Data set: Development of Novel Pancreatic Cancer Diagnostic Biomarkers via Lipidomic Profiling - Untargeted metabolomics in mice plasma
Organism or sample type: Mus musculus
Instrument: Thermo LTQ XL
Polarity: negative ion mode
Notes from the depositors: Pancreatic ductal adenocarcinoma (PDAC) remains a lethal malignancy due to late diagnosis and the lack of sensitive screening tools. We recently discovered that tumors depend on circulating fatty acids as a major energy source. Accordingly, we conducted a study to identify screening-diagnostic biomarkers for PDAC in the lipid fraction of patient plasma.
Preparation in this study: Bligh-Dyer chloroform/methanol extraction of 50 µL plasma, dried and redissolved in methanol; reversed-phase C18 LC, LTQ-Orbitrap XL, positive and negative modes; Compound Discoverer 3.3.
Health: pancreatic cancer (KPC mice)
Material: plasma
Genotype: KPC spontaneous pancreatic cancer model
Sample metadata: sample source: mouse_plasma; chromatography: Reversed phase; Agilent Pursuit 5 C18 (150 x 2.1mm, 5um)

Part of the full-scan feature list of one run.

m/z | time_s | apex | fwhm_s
504.3 | 232 | 1.1e5 | 3
554.3 | 232 | 1.1e5 | 5
419.2 | 233 | 7.3e5 | 5
284.2 | 233 | 7.2e5 | 5
240.2 | 233 | 4.0e5 | 5
476.3 | 233 | 1.8e5 | 5
215.0 | 233 | 8.0e4 | 52
615.3 | 234 | 1.0e5 | 4
333.2 | 237 | 1.4e5 | 3
480.3 | 237 | 7.0e4 | 4
608.3 | 237 | 6.8e4 | 6
255.2 | 237 | 5.8e4 | 3
285.2 | 238 | 1.4e5 | 27
257.2 | 238 | 6.8e4 | 44
321.2 | 239 | 6.2e4 | 4
363.2 | 240 | 7.0e4 | 3
327.3 | 240 | 6.6e4 | 8
175.0 | 240 | 6.1e4 | 6
249.0 | 240 | 5.6e4 | 3
191.0 | 240 | 5.3e4 | 3
181.0 | 240 | 4.6e4 | 3
566.3 | 242 | 1.4e5 | 4
271.2 | 242 | 1.0e5 | 32
387.3 | 243 | 4.5e5 | 4
335.2 | 244 | 5.2e5 | 4
480.3 | 244 | 2.9e5 | 6
540.3 | 245 | 3.7e6 | 5
511.3 | 245 | 1.1e5 | 3
452.3 | 246 | 5.6e5 | 4
377.3 | 246 | 4.1e5 | 4
255.2 | 246 | 1.4e5 | 5
376.3 | 246 | 1.1e5 | 4
433.2 | 246 | 4.4e5 | 4
298.2 | 246 | 3.7e5 | 4
254.2 | 246 | 2.0e5 | 4
530.3 | 246 | 1.9e5 | 7
173.0 | 246 | 1.4e5 | 14
299.3 | 247 | 1.8e5 | 29
566.3 | 250 | 8.7e5 | 5
478.3 | 251 | 1.9e5 | 4
